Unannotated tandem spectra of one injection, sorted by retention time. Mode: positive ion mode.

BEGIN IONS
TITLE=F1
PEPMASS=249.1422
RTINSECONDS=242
249.1436 100
247.0649 34
241.1503 33
233.1082 34
232.0807 41
215.1382 44
213.0588 30
207.9418 43
206.1347 32
175.1133 35
151.1079 65
135.0487 45
111.0262 43
END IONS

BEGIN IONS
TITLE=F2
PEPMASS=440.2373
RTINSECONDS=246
440.2371 89
438.2766 100
438.2507 58
433.2558 80
432.9203 73
409.1294 60
398.2284 64
350.2055 72
289.0704 56
287.1852 58
273.0849 62
208.0794 78
205.0871 72
203.0853 59
199.1225 60
197.1306 69
133.0897 63
102.0685 57
END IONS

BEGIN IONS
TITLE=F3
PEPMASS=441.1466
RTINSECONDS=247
441.1531 100
439.2416 24
424.8422 16
409.2267 20
342.9805 23
325.2247 15
317.1490 15
300.7774 14
281.1198 16
245.1355 15
211.0966 14
188.1015 15
181.0576 18
167.1157 15
166.0881 18
144.0744 15
133.0844 14
124.0797 16
END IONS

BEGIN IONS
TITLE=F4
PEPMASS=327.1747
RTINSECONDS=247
327.1752 100
325.1985 18
319.6884 16
309.2204 17
298.1700 15
291.1985 20
285.2717 21
275.8387 19
275.1681 16
267.2645 15
255.0913 15
247.1402 17
244.9921 15
237.0971 15
235.1397 15
193.1135 15
109.1032 17
105.0277 19
END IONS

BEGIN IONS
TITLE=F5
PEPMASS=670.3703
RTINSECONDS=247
668.4117 100
667.8738 72
667.3568 82
657.3861 59
598.3333 70
567.6796 70
538.1966 64
521.6158 87
490.2896 66
423.2437 68
385.2805 59
378.0597 59
331.1923 66
254.1417 72
249.1436 62
245.1697 76
207.0646 58
177.1050 66
END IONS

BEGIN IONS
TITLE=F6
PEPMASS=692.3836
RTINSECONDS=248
690.3423 75
689.9058 100
616.7248 69
538.6446 73
530.1647 69
527.0759 72
498.2945 97
420.0110 70
413.0768 76
377.1847 81
365.1949 94
364.1801 87
353.1922 76
343.1206 91
340.0894 75
331.1742 79
298.1081 84
123.0460 70
END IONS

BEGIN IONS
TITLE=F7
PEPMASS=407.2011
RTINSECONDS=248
407.2048 100
405.3061 19
405.1866 24
389.2715 17
389.1577 22
366.1691 21
364.0849 18
349.9042 19
305.1805 16
296.1489 16
282.1216 18
224.0897 17
207.1046 16
205.1757 19
205.1015 15
149.0087 17
137.0989 18
133.0990 18
END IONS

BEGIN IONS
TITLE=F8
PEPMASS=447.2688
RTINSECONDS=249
447.2720 67
445.1940 100
440.9253 67
431.2204 54
424.6819 61
406.0237 54
367.8773 74
277.1591 56
267.1578 79
243.1512 60
221.1438 62
199.1480 64
178.1208 59
166.0906 73
155.1000 69
153.0592 55
136.9335 58
123.0415 54
END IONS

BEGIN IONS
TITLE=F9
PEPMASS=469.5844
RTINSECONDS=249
467.9412 47
467.2567 100
462.2762 55
460.2832 45
453.2771 43
450.2523 59
445.1104 43
357.1568 52
302.1664 48
251.1172 43
243.1574 50
225.1308 47
199.1221 50
188.1068 43
183.1013 42
166.0854 50
153.0888 43
147.9827 47
END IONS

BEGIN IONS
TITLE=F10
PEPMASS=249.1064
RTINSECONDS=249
247.1271 79
247.0989 86
227.9583 83
214.0852 90
205.0584 100
200.0756 75
191.1075 73
186.0728 85
179.1287 92
177.1655 98
177.0754 90
162.8714 73
161.0957 100
139.0726 94
136.1448 92
113.0612 81
109.1029 83
98.0726 81
END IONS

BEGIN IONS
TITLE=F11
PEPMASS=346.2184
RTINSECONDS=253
327.1829 49
321.0733 46
316.6839 45
292.2360 45
287.1916 49
265.2121 53
230.1378 100
226.7967 39
219.1794 40
218.1757 54
201.1073 45
178.0859 39
174.0774 78
163.0721 44
147.9315 44
135.0369 50
115.9448 40
105.0396 65
END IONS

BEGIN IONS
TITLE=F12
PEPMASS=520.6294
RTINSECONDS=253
520.6300 100
518.9608 71
513.9557 42
507.7432 42
504.5997 42
480.2390 43
464.2061 46
425.1527 50
365.8712 48
365.1406 45
341.3007 45
337.1035 41
287.1714 46
279.8256 47
253.1931 40
236.0769 41
222.1419 40
212.8869 40
END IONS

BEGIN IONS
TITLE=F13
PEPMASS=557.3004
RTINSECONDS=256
557.3083 100
555.6420 30
555.3022 23
553.9031 14
548.3521 15
525.3140 14
505.7782 13
471.2631 13
433.9076 14
367.1300 24
280.9198 13
252.1279 13
219.1272 13
210.1234 19
199.1286 13
163.0752 14
133.0851 17
112.0923 14
END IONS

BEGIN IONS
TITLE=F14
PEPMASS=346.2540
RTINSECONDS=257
328.2509 63
326.2253 100
317.2098 66
310.2422 71
309.1929 70
303.0916 69
302.1567 80
297.0786 73
293.2089 97
291.2107 86
251.1923 81
245.1608 71
230.0556 83
211.1688 71
197.0642 63
183.0856 79
160.0925 64
152.9759 71
END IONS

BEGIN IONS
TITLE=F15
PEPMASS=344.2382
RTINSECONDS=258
344.2420 51
342.1514 40
327.2340 47
326.2337 71
309.2119 44
308.2267 73
293.2117 74
289.1790 47
277.1756 41
251.1991 40
236.2364 46
217.0986 50
187.0246 48
163.0717 81
151.1078 47
133.0623 48
105.0337 100
91.0558 47
END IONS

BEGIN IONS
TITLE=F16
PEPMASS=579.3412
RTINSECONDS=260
579.3378 100
577.3448 40
577.2853 42
577.1929 27
576.1653 31
572.2305 25
565.5275 25
513.0947 29
494.1701 27
485.9615 33
377.2505 25
298.1728 25
268.1506 25
249.1054 24
243.1444 25
193.0938 30
138.0932 25
109.1030 26
END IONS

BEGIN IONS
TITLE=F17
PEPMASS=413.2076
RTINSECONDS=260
413.2096 100
395.7021 47
395.2707 34
387.2120 34
359.1904 38
319.1542 28
309.0833 27
305.0132 27
278.1271 43
242.1184 28
239.9153 43
219.1973 32
181.0304 32
124.0457 28
116.0650 45
107.0874 40
107.0504 38
106.0703 36
END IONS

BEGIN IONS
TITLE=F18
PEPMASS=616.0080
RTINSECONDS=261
615.9994 100
614.3476 51
614.0134 68
613.3399 52
613.2295 52
609.0471 53
608.0406 74
557.3080 61
507.2957 63
481.1431 59
408.2523 52
340.1514 53
338.1354 51
337.1077 56
232.9561 63
199.1198 66
183.0958 48
137.0545 82
END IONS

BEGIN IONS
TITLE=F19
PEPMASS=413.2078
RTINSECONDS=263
413.2112 100
397.2087 17
388.9966 19
377.2820 18
377.2298 18
375.2492 21
351.1824 18
331.2210 25
292.1754 23
283.2494 20
261.0800 21
261.0189 18
245.1914 19
209.1202 23
183.0986 19
125.0579 21
123.0018 19
107.0855 20
END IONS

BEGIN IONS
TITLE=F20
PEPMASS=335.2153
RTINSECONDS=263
335.2186 100
333.2010 20
325.3142 25
322.2021 16
316.1819 15
305.1353 13
297.0710 14
283.1120 21
277.1756 15
276.2916 21
275.1613 15
256.9223 14
252.1749 13
225.1457 18
215.1761 13
175.1423 15
137.1338 15
133.0623 14
END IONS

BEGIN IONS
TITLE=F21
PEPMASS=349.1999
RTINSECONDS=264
349.1970 100
347.1848 16
333.1869 18
330.1460 29
311.2253 16
291.1488 13
261.1442 18
252.1654 28
240.1036 18
219.1327 23
214.9980 14
206.1232 29
202.1619 19
201.1444 15
183.0959 16
181.0226 24
179.0464 13
159.9082 20
END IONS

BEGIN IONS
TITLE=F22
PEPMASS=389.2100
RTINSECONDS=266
389.2131 100
387.1771 15
372.2646 15
370.1635 15
359.2030 18
354.2540 19
335.2356 12
331.1448 11
279.1938 15
274.1023 15
264.1375 13
261.2245 14
260.1320 13
205.1340 12
199.0861 16
177.0932 18
152.0488 15
135.0811 15
END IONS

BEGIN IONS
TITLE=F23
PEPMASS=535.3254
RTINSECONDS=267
533.8021 97
519.3234 73
515.2161 74
511.4461 82
439.1962 71
417.2411 73
411.2376 81
393.2514 73
353.1782 100
309.2164 69
265.1638 87
239.0991 69
221.0844 85
208.1282 77
197.0803 87
182.9907 68
157.0966 79
127.0767 81
END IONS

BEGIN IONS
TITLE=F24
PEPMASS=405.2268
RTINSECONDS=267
405.2276 100
403.2412 35
390.1945 42
388.1959 40
385.2080 41
363.1319 43
340.0998 41
313.1593 44
313.0853 36
303.1564 40
303.0109 45
292.1411 36
291.1486 38
281.1460 38
259.0159 40
252.1367 45
184.0666 47
171.1300 34
END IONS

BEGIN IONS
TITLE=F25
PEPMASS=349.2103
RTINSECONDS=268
347.1771 49
347.1101 59
315.1105 46
308.2515 56
303.0806 58
297.8228 46
249.1404 47
236.1264 52
235.1212 42
209.1174 62
201.1568 51
190.1049 71
175.0712 100
147.0713 52
130.0944 58
110.1033 61
107.0052 60
91.9545 54
END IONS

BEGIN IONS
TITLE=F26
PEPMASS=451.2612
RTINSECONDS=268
451.2634 100
449.2518 98
449.2212 23
448.7543 22
416.1568 19
354.2289 19
336.1793 29
335.1850 26
313.1385 22
289.1892 20
273.2399 19
259.9717 20
245.0979 19
237.1429 23
213.1286 20
115.0553 26
107.0505 20
95.0492 19
END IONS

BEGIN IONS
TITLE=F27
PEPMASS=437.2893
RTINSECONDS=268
437.2832 94
435.3510 21
435.2689 100
435.2270 28
435.1932 32
420.2863 18
417.2618 19
373.1683 20
356.6830 20
335.1776 18
256.0521 20
209.0915 21
197.0750 22
153.0938 21
152.0194 22
137.0593 18
119.0562 20
99.0727 18
END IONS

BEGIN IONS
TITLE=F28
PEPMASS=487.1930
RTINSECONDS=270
485.0595 48
484.8622 36
475.6588 45
469.3250 37
444.2044 36
437.2973 35
430.6508 42
325.1439 34
312.1922 44
295.2013 43
281.0966 37
261.1070 100
251.1333 40
244.1923 44
213.0417 39
192.0723 41
161.0987 33
139.1106 38
END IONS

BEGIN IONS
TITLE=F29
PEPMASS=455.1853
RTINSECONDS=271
455.1892 100
453.2618 39
453.2163 46
452.2872 24
452.2596 24
452.2271 29
449.2354 25
421.2233 25
410.1775 39
408.1041 26
398.6899 27
383.2243 26
321.1599 31
309.3044 32
293.0267 24
251.1836 31
239.1210 23
173.1200 24
END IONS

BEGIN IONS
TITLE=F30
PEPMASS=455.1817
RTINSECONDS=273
453.2488 14
453.2091 100
452.5528 12
411.2138 13
407.1778 15
394.1641 14
360.1270 18
344.9146 15
331.9206 13
263.7173 17
241.1813 12
230.0702 13
226.1443 13
209.0445 16
203.1281 12
199.1059 14
182.0793 13
172.9890 12
END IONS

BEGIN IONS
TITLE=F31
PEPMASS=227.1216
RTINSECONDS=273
225.1338 58
211.9823 44
211.1688 53
211.1428 55
209.1519 17
209.1203 73
207.1447 73
205.0759 66
197.1113 67
188.0659 100
183.9561 62
181.1754 52
180.0546 9
135.0488 12
133.1013 84
END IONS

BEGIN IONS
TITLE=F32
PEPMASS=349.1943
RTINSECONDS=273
349.1958 100
334.2490 11
331.1957 18
329.3148 12
315.1917 11
291.1727 11
237.1129 11
230.2786 14
222.1958 16
205.1557 12
198.0485 13
192.0721 12
188.1123 18
165.0891 12
163.0749 12
156.1279 12
139.0752 13
101.0637 11
END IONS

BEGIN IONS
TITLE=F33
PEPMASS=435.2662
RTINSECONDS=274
435.2709 100
433.2583 65
432.1803 20
418.2671 31
416.2790 21
395.2599 20
381.2866 24
379.1985 23
359.2139 21
262.3264 21
245.1169 25
243.1204 23
234.1337 26
213.1113 20
199.0415 24
179.0049 21
145.0988 19
124.0461 20
END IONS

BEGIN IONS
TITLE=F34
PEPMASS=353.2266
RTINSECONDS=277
353.2295 100
351.2076 44
351.1679 13
337.1961 13
333.1950 16
282.2122 12
279.0414 17
261.2219 13
258.0053 17
209.1205 13
205.0990 15
184.9484 14
165.1200 19
156.0933 22
147.0787 18
117.0969 14
107.0836 17
96.9977 12
END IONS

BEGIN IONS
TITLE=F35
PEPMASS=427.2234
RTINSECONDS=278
427.2281 100
425.3306 9
425.2514 16
425.2338 11
418.2101 9
393.2798 9
387.1973 9
347.1845 10
345.1996 9
334.0855 9
285.1454 13
284.1414 10
261.1188 9
207.0647 9
165.1660 9
141.0942 10
133.0992 10
130.8902 8
END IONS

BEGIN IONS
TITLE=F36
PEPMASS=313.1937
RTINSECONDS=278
313.1971 100
294.1727 22
259.0324 20
257.1778 21
248.8359 23
239.1180 20
223.1315 19
214.9778 25
211.1632 30
207.1363 21
167.1080 21
165.1225 21
163.0853 26
161.1340 21
149.0598 22
143.0871 22
127.1061 21
88.9937 21
END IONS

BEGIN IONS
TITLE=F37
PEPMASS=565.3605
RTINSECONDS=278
563.3598 100
563.2988 47
561.3335 38
528.8412 41
506.3160 36
478.2580 33
461.2449 37
420.1538 35
358.1057 39
351.6715 50
351.1753 39
345.8729 35
295.1088 34
279.1610 33
263.0935 38
261.1041 41
252.1246 33
137.0617 39
END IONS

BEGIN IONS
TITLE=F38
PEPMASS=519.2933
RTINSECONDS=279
517.3483 63
517.2746 100
510.1066 65
473.2481 65
382.4105 69
365.1304 65
363.1402 65
362.3062 69
335.2033 67
298.0979 83
283.0888 63
262.1232 60
237.1216 64
223.1305 79
207.1220 68
187.1282 63
165.0663 59
137.0640 61
END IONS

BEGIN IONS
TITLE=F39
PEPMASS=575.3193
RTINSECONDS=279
572.7176 88
544.7781 69
521.0342 69
491.1715 68
474.0928 68
447.2760 72
443.5039 79
425.2813 94
413.2185 74
404.0052 97
392.2029 69
337.1018 100
315.1284 94
287.1824 82
267.1028 68
262.0620 84
204.9991 68
143.1109 71
END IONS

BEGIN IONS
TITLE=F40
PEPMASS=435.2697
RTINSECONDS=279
435.2653 100
433.2468 52
433.2157 27
433.1777 26
419.2851 20
418.2261 19
417.2538 29
413.1212 19
376.2236 21
357.3601 19
347.2415 21
331.1994 21
295.1873 19
291.1818 29
265.0896 23
226.9772 18
195.0906 18
91.0502 18
END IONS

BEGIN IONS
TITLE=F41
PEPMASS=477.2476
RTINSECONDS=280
475.2948 60
475.2137 87
458.2431 65
458.1550 69
456.9586 60
442.3057 65
441.1929 65
417.2010 100
323.1425 78
313.2196 59
300.1632 71
278.3434 62
267.0799 87
251.1204 65
169.1235 75
166.0906 63
152.1201 66
140.1170 66
END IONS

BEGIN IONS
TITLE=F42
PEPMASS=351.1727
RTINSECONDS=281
351.1710 45
349.1973 100
349.1641 40
348.1935 27
335.2101 21
330.1604 45
317.1735 37
284.2248 27
278.2103 33
263.1583 33
241.8802 21
241.1412 72
238.2874 13
237.8943 31
237.0600 55
235.1791 34
204.9703 33
88.0834 42
END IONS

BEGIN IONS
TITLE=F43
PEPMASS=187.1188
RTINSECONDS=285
187.1183 100
185.1569 25
163.1108 33
157.0422 11
145.0989 31
128.0662 26
127.0950 22
127.0478 31
97.0820 28
END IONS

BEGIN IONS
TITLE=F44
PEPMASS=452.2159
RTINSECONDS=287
450.2598 42
437.2179 40
435.2349 49
423.1004 46
415.2253 58
365.1531 56
350.2023 45
323.1640 47
305.1459 45
291.1592 43
249.0997 51
227.1242 100
215.0653 49
193.1301 42
171.1042 39
153.0938 56
151.0811 40
125.0958 43
END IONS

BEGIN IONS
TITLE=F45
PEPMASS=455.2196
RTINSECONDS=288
455.2232 100
453.3580 7
453.2588 25
425.2731 10
387.9457 7
379.1985 10
366.0285 8
342.3432 7
305.1634 9
303.1362 8
299.1504 7
285.7103 11
283.1592 8
264.1088 7
236.1052 8
227.1543 9
157.0820 8
123.0416 8
END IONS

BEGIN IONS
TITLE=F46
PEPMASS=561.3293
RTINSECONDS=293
559.3289 78
559.2750 100
545.4012 55
543.3857 49
522.3802 53
509.0466 47
493.7779 48
482.6909 63
476.1713 48
463.2993 47
449.2484 56
412.7537 48
353.1962 48
337.1075 82
325.0814 54
279.1982 50
262.1105 48
221.1353 48
END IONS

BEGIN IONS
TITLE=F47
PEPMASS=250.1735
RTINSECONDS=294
248.1415 100
248.1234 46
229.9981 34
216.9348 58
213.1550 35
182.0796 19
162.1134 46
143.8764 45
90.0673 57
END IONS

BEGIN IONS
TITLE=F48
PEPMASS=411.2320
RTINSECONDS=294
411.2350 100
409.2097 45
385.2066 42
369.0699 38
345.2405 36
317.0926 52
283.1560 36
258.0341 34
250.1849 39
243.1081 46
240.0732 35
205.1275 38
199.0585 36
195.0992 37
179.1080 41
169.1263 36
151.0690 36
147.0715 45
END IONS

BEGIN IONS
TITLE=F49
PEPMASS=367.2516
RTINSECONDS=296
365.2316 18
365.1990 18
365.1385 100
351.2613 25
349.2498 15
342.2477 20
337.6934 18
321.2529 16
315.1992 17
309.2556 20
288.3339 16
252.1721 22
245.1855 16
239.1305 16
173.0626 18
162.1007 20
146.1004 15
130.0037 17
END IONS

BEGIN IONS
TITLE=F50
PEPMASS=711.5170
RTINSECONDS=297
618.0260 18
599.0789 29
544.2629 17
539.2781 19
505.2591 17
426.1522 21
392.8420 19
367.2555 100
352.2057 28
342.1925 31
333.2096 21
309.2556 23
281.3369 17
265.1353 19
253.8152 26
229.1175 21
205.1589 17
142.0487 32
END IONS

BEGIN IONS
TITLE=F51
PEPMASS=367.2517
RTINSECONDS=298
365.2330 22
365.1998 22
365.1306 100
365.0583 20
342.2035 23
339.2240 21
332.7265 17
300.8605 20
290.1890 18
281.1767 20
238.1128 18
227.2054 18
193.1165 22
175.1373 17
163.0701 20
142.9230 19
139.0684 18
119.0824 19
END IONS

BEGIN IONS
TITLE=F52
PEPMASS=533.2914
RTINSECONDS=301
531.3564 77
531.2726 100
517.1979 67
516.7635 64
481.7336 70
453.1844 64
417.2423 69
387.2092 70
375.1938 69
343.1798 64
265.1093 69
236.8889 76
217.1546 73
201.1193 64
191.1136 64
177.0548 67
163.1057 80
158.9962 63
END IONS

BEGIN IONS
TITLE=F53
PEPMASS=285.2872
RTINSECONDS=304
285.2885 100
283.1056 23
268.2588 18
267.2980 14
266.2057 22
241.2298 40
240.2301 52
237.2013 11
212.2608 13
210.0165 13
177.1448 14
177.0256 18
165.9273 18
164.9180 13
163.1082 23
159.1342 24
151.0004 14
131.1089 14
END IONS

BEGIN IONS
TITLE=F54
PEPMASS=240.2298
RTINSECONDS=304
240.2338 100
220.1949 21
215.0625 25
198.1551 34
194.1300 33
184.8238 32
175.2215 4
163.0757 37
153.0914 30
121.1021 29
105.0313 19
END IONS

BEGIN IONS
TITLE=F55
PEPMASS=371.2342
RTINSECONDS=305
371.2335 100
369.3371 22
369.1994 36
369.1306 33
363.1399 34
355.2673 25
335.2176 18
329.1884 47
323.1495 24
305.1388 29
293.2242 21
247.0869 25
238.0479 24
233.2389 25
228.0279 27
178.9719 25
159.0512 18
149.0597 26
END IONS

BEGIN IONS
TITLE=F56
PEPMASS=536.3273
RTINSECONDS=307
536.3316 60
534.3101 52
534.2761 41
533.3094 100
477.2733 44
475.2240 40
441.2386 41
430.6583 50
430.0884 41
423.6651 48
419.2425 71
369.6660 42
335.2649 44
287.1247 46
265.1445 47
249.1434 47
195.0543 37
163.1054 46
END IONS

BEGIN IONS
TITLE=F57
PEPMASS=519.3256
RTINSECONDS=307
519.3278 85
517.3085 71
517.2957 91
517.2781 100
494.7327 62
451.1141 56
445.1984 51
407.1432 60
386.0462 48
375.2433 57
357.1905 56
341.1249 70
325.1167 57
321.2095 55
307.1481 60
245.1414 51
207.8183 64
138.0279 63
END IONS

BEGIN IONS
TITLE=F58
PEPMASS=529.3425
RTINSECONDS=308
527.3207 78
527.2886 100
526.5867 68
526.2758 54
525.9612 45
483.7359 57
415.0368 47
347.1583 46
342.2877 51
342.1294 45
324.9661 64
300.9637 46
277.1094 44
271.0301 57
235.1243 54
225.1248 48
191.0941 48
157.0818 47
END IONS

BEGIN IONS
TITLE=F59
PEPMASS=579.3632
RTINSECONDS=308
577.3768 100
577.3245 83
576.3157 61
523.3671 45
515.7634 34
482.7077 37
464.2704 56
450.2439 37
407.0912 44
401.2731 54
322.0699 35
316.1430 35
227.0611 38
225.0084 37
171.0989 38
153.0913 39
123.0813 35
123.0415 36
END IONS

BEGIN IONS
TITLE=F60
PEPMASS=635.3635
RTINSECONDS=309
635.3718 100
633.3518 57
618.9706 38
536.2357 41
534.2925 43
529.3765 36
491.2946 42
451.2496 37
428.7400 36
409.6896 34
361.1665 34
349.3571 37
335.2140 38
316.6776 47
297.2014 36
251.1267 35
213.1111 44
177.1287 44
END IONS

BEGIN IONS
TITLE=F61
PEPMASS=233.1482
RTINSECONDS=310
233.1511 100
228.9155 9
221.0940 23
216.1496 15
212.9427 23
212.0925 20
211.9853 15
200.0507 25
194.0772 23
194.0162 17
183.0798 20
182.0955 15
177.1553 17
150.0699 17
135.0488 18
119.0454 25
111.1144 20
105.0338 21
END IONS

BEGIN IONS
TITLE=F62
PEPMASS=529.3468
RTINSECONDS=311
529.3486 58
527.2797 100
526.7468 26
514.2866 22
492.3013 21
473.3475 21
383.2632 20
377.2302 22
327.1694 23
293.7221 26
278.1873 24
255.1198 22
227.1182 20
163.1056 22
157.0944 25
149.0938 26
139.0753 25
114.1051 21
END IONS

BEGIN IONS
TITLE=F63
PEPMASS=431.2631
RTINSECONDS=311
429.7422 96
429.5235 85
414.2345 87
413.2502 78
411.2624 71
411.2140 71
403.1653 98
364.2180 67
356.9877 91
317.0674 96
310.2046 75
289.1690 89
243.1552 84
228.1311 100
225.1040 73
201.1671 78
124.9899 71
101.0597 69
END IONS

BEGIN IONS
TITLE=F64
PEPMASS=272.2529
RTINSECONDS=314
272.2569 100
243.0704 12
230.0007 24
215.0768 26
161.0959 31
159.0988 37
123.0812 34
104.0711 27
91.9659 26
END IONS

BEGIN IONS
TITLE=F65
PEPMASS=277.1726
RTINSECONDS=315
275.1645 100
265.0894 65
255.0274 73
237.1397 75
233.0747 60
230.8496 75
216.1289 100
213.9836 49
211.1427 75
198.8194 42
185.9835 93
177.9189 35
108.0433 62
END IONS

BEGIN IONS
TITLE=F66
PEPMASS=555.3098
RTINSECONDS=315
553.2526 100
539.3536 83
529.3258 80
410.8827 91
403.2010 72
397.2125 72
395.3028 98
379.1785 74
369.2680 81
336.3371 78
311.2007 91
307.1620 87
293.1763 74
252.2127 76
228.0999 81
195.1071 74
184.0748 89
121.0691 74
END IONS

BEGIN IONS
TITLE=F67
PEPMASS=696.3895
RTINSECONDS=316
696.3969 100
694.4153 80
664.4366 51
562.8619 55
487.9914 67
437.2509 52
429.2552 54
411.7629 55
397.9428 62
391.2414 59
346.9914 62
305.1387 66
304.1903 51
268.1575 61
177.0545 55
171.1420 52
131.0883 52
120.0834 55
END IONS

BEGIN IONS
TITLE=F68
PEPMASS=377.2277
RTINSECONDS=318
377.2236 100
375.2129 25
375.1821 26
361.2272 26
356.9126 41
343.2239 22
341.2098 27
318.2026 32
314.1680 28
312.0408 28
309.1714 26
282.1252 28
277.2090 23
277.1360 27
261.1927 29
239.7894 34
234.1366 25
233.0415 29
END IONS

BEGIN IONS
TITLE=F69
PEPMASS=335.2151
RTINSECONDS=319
335.2186 100
333.1878 13
333.1638 11
314.9626 12
312.7341 14
311.0364 17
305.1532 16
301.2162 12
295.9474 14
283.0924 17
282.1355 17
275.1188 12
263.0168 14
261.1512 15
246.1121 19
209.0803 13
160.0294 13
137.1294 14
END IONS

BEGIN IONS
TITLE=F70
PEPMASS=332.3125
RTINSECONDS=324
332.3169 100
330.2986 53
299.1713 32
297.1505 26
294.2822 23
282.1756 24
270.2754 25
254.8723 23
253.0421 23
236.9962 26
224.1050 34
198.2225 31
181.1596 25
163.1388 26
163.0067 31
155.0680 26
105.0360 29
95.9109 26
END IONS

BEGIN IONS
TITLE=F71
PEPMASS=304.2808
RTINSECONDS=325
304.2824 100
302.2703 8
301.0431 7
299.0883 7
286.2860 6
281.1564 7
249.2850 8
230.2500 6
227.0942 7
225.0502 10
223.1076 8
219.1328 9
212.1099 9
206.8441 5
184.0668 8
161.0581 10
127.0768 8
125.0967 8
END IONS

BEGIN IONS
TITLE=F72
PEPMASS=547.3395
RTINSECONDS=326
547.3315 89
545.3364 43
531.3386 52
530.3424 68
529.3324 68
511.2878 45
387.2372 100
385.2413 41
366.2302 42
359.2718 47
359.2452 80
359.1873 41
301.1502 44
175.0713 42
125.1031 41
109.1053 44
97.0996 41
97.0682 47
END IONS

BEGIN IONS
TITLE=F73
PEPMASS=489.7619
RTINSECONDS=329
487.3021 100
487.1570 43
486.8100 45
478.1624 31
474.2750 31
463.2434 54
433.7706 31
407.1238 35
401.7043 31
393.9314 33
347.1364 30
265.1547 39
227.1364 31
227.0614 31
211.1546 31
184.9889 36
171.1486 45
163.9583 44
END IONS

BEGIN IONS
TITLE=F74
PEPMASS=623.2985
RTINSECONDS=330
623.3047 100
621.4129 28
621.3674 29
621.2115 21
619.4016 22
593.7368 26
571.3278 21
532.6932 28
485.2303 27
439.2639 22
419.2283 23
397.2250 20
323.1177 23
303.1086 21
276.1265 23
275.1979 20
107.0815 20
97.0624 21
END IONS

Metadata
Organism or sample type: Homo sapiens
MS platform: maXis
Material: skin swab
Clinical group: healthy
Method: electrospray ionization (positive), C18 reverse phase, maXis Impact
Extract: ethanol-water (1:1)
Dataset: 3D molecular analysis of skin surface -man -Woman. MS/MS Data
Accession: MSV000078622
